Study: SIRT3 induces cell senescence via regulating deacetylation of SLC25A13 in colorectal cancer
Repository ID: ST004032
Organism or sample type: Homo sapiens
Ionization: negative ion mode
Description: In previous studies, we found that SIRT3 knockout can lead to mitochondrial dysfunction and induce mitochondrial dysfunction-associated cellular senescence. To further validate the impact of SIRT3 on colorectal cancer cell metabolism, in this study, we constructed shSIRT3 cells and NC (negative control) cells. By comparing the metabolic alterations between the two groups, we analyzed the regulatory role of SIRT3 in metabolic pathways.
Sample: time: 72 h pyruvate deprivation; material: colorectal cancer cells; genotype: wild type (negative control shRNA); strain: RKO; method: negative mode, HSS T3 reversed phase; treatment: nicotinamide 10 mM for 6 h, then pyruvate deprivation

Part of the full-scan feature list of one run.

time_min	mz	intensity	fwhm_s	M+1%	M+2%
5.49	630.1156	1.5e5	9	-	-
5.49	306.0932	1.3e5	13	-	-
5.50	96.9677	1.4e6	5	-	-
5.50	611.1839	3.2e5	15	-	-
5.50	706.0639	3.2e5	23	-	-
5.50	370.0546	2.7e5	14	-	-
5.50	701.0368	1.8e5	30	-	-
5.50	640.6002	1.6e5	9	-	-
5.50	160.0056	1.3e5	18	-	-
5.52	131.0331	8.9e5	8	-	-
5.52	711.0674	2.9e5	22	33	-
5.52	272.0877	1.7e5	19	-	-
5.52	945.1762	1.2e5	12	72	-
5.54	322.0701	1.3e6	18	-	-
5.54	304.0596	1.0e6	18	10	-
5.54	354.0598	9.4e5	17	-	-
5.54	119.0330	3.4e5	6	-	-
5.54	305.0852	2.9e5	20	-	-
5.55	669.0569	5.5e5	24	-	-
5.55	917.2173	4.1e5	9	79	-
5.55	707.0671	1.4e5	18	-	-
5.55	672.0555	1.4e5	19	-	-
5.55	337.0429	1.3e5	12	-	-
5.55	635.0632	1.3e5	17	-	-
5.55	309.1080	1.3e5	8	-	-
5.57	637.5976	1.7e6	13	52	-
5.57	649.0909	6.4e5	20	52	-
5.57	664.5572	3.9e5	16	-	-
5.57	668.0638	3.7e5	22	-	-
5.57	648.5891	3.5e5	16	57	28
5.57	640.1011	3.1e5	14	38	-
5.57	709.1164	2.5e5	20	28	-
5.57	288.0825	2.3e5	17	-	-
5.57	700.0297	2.3e5	26	-	-
5.57	663.0647	2.2e5	20	-	-
5.57	662.0584	2.1e5	22	-	-
5.57	321.0621	1.9e5	15	-	-
5.57	336.0493	1.9e5	17	-	-
5.57	152.7868	1.7e5	16	-	-
5.57	290.0983	1.6e5	17	-	-
5.57	611.6336	1.4e5	16	-	-
5.57	943.6725	1.3e5	9	106	-
5.57	703.0365	1.3e5	21	-	-
5.59	665.5575	2.9e5	16	-	-
5.59	96.8356	2.4e5	8	-	-
5.59	752.0692	1.3e5	11	-	-
5.59	355.0632	1.3e5	9	-	-
5.59	754.0484	1.2e5	20	-	-
5.61	323.0736	1.4e5	18	-	-
5.61	766.9852	1.4e5	22	-	-
5.61	308.0711	1.3e5	11	-	-
5.64	96.9582	8.5e5	144	-	-
5.66	131.0331	8.2e5	33	-	-
5.69	160.8402	2.5e5	40	-	-
5.72	187.8593	5.3e5	40	-	-
5.72	189.8564	3.3e5	41	-	-
5.74	134.0453	1.8e6	33	-	-
5.76	262.1285	1.6e5	47	-	-
5.77	129.0174	8.8e5	13	-	-
5.79	103.9183	1.0e6	11	-	-
5.82	88.9833	1.4e5	12	-	-
5.84	96.9677	1.4e6	41	-	-
5.86	174.9544	8.9e5	269	-	-
5.86	224.9199	6.0e5	137	-	-
5.86	297.8258	1.4e5	81	-	-
5.87	122.8923	4.3e5	135	-	-
5.87	216.8751	3.0e5	57	-	-
5.87	197.8882	2.2e5	96	-	-
5.87	214.8909	2.2e5	99	-	-
5.87	274.8577	1.7e5	100	-	-
5.87	163.9270	1.3e5	49	-	-
5.89	348.8578	5.4e5	141	10	-
5.89	194.9227	4.9e5	142	-	-
5.91	104.9261	3.4e5	137	-	-
5.94	305.8594	1.5e5	93	-	-
5.96	103.9183	1.1e6	10	-	-
5.96	214.8785	9.9e5	91	-	-
5.96	187.9402	4.7e5	260	-	-
5.96	205.9343	3.8e5	232	-	-
5.96	89.9238	3.1e5	133	-	-
5.99	226.8226	1.2e5	35	-	-
6.01	103.9183	1.1e6	4	-	-
6.01	233.9454	1.4e5	139	-	-
6.04	349.8666	1.6e5	60	-	-
6.06	479.8010	1.3e5	104	-	-
6.08	192.9273	1.2e6	145	-	-
6.08	103.9183	1.1e6	8	-	-
6.08	309.8551	4.9e5	134	-	-
6.08	511.7902	3.7e5	142	-	-
6.08	87.9234	3.1e5	138	-	-
6.08	92.9271	2.1e5	137	-	-
6.08	320.8629	1.5e5	101	-	-
6.08	326.8451	1.4e5	96	-	-
6.08	308.8631	1.3e5	50	-	-
6.09	241.8976	1.1e6	92	7	-
6.09	146.9367	9.7e5	135	-	-
6.09	207.9171	6.7e5	128	-	-
6.09	146.9216	2.1e5	142	-	-
6.09	226.9078	1.9e5	117	-	-
6.09	324.8574	1.9e5	134	-	-
6.09	195.9047	1.2e5	93	-	-
6.11	507.7956	2.3e5	241	36	-
6.13	177.0210	2.0e5	25	-	-
6.14	90.9316	5.1e5	144	-	-
6.14	105.9340	2.8e5	142	-	-
6.16	224.9075	3.8e5	83	-	-
6.16	191.9307	1.3e5	31	-	-
6.18	122.0229	1.1e6	31	-	-
6.18	91.0018	1.1e6	6	-	-
6.18	131.0331	9.6e5	51	-	-
6.19	188.9315	2.9e5	137	-	-
6.19	336.8571	2.5e5	72	-	-
6.21	307.8546	9.8e5	108	-	-
6.21	197.9008	5.9e5	137	-	-
6.21	338.8576	3.0e5	90	-	-
6.21	324.8446	2.1e5	86	-	-
6.21	148.9372	1.5e5	138	-	-
6.21	211.8725	1.4e5	30	-	-
6.21	498.7824	1.4e5	91	-	-
6.23	229.9358	2.0e5	240	-	-
6.25	376.0648	2.3e5	35	-	-
6.25	345.0785	1.8e5	21	-	-
6.26	252.9150	7.4e5	138	-	-
6.28	160.0597	4.6e5	33	-	-
6.33	122.0229	1.2e6	68	-	-
6.33	129.0174	9.5e5	24	-	-
6.33	145.0488	7.8e5	198	-	-
6.33	169.0489	2.2e5	148	-	-
6.33	149.0226	2.0e5	281	-	-
6.36	222.8284	3.6e5	95	-	-
6.36	224.8255	3.6e5	94	-	-
6.36	187.8719	2.7e5	134	-	-
6.41	99.9239	5.5e5	259	-	-
6.43	96.9677	1.4e6	24	-	-
6.45	129.0538	6.5e5	333	-	-
6.45	209.9174	2.3e5	135	-	-
6.45	127.0382	1.8e5	208	-	-
6.48	135.0432	1.4e5	234	-	-
6.50	321.0479	1.4e6	68	11	-
6.50	383.1128	7.4e5	20	15	-
6.52	178.9761	2.7e5	137	-	-
6.52	234.8544	1.9e5	134	-	-
6.52	239.9019	1.7e5	95	-	-
6.52	241.9102	1.4e5	90	-	-
6.52	187.1071	1.4e5	22	-	-
6.52	206.9712	1.2e5	99	-	-
6.53	234.9016	1.4e5	134	-	-
6.57	103.9183	1.1e6	10	-	-
6.57	189.9299	4.0e5	136	-	-
6.63	154.0128	1.6e5	127	-	-
6.65	188.0993	1.2e5	150	-	-
6.72	273.0718	7.2e5	39	12	-
6.72	237.0867	1.9e5	19	-	-
6.73	243.8981	1.0e6	95	-	-
6.73	227.0660	5.0e5	31	12	-
6.73	139.0382	1.4e5	212	-	-
6.73	371.9882	1.3e5	31	-	-
6.77	91.9193	1.2e5	137	-	-
6.82	242.0657	5.2e5	25	-	-
6.83	245.8935	4.1e5	96	-	-
6.87	134.0453	1.8e6	6	-	-
6.87	261.8498	1.6e5	54	-	-
6.88	171.9088	1.6e5	132	-	-
6.94	249.8476	1.7e5	82	-	-
6.97	111.0433	1.5e5	103	-	-
6.97	163.9396	1.4e5	124	-	-
6.99	229.9146	2.7e5	215	-	-
7.00	186.9324	1.3e5	141	-	-
7.04	173.1166	1.9e5	160	-	-
7.05	269.9054	1.6e5	27	-	-
7.05	251.8447	1.2e5	31	-	-
7.10	103.9183	1.1e6	39	-	-
7.10	232.9298	3.9e5	259	-	-
7.10	259.8765	1.5e5	92	-	-
7.12	244.8833	1.2e5	92	-	-
7.14	378.0962	1.5e5	18	-	-
7.15	364.1171	2.5e5	20	-	-
7.20	145.0488	7.7e5	63	-	-
7.20	119.0331	4.8e5	139	-	-
7.20	143.0695	3.0e5	165	-	-
7.20	199.0960	1.7e5	156	-	-
7.20	155.0444	1.2e5	137	-	-
7.24	115.0382	6.6e5	264	-	-
7.24	426.0770	1.4e5	18	-	-
7.26	131.0695	2.1e5	251	-	-
7.27	213.1118	1.3e5	73	-	-
7.29	141.0175	3.1e5	264	-	-
7.31	260.9151	2.6e5	32	-	-
7.31	377.8423	1.4e5	37	-	-
7.31	102.0259	1.3e5	137	-	-
7.31	292.9076	1.3e5	33	-	-
7.32	299.9178	3.5e5	20	-	-
7.32	134.8631	2.1e5	17	-	-
7.32	326.9020	1.5e5	15	-	-
7.34	146.9641	1.2e6	20	-	-
7.34	129.9739	4.6e5	22	-	-
7.34	180.9714	2.3e5	13	-	-
7.34	371.8995	1.8e5	11	-	-
7.34	269.2111	1.3e5	116	-	-
7.36	164.9553	1.5e5	31	-	-
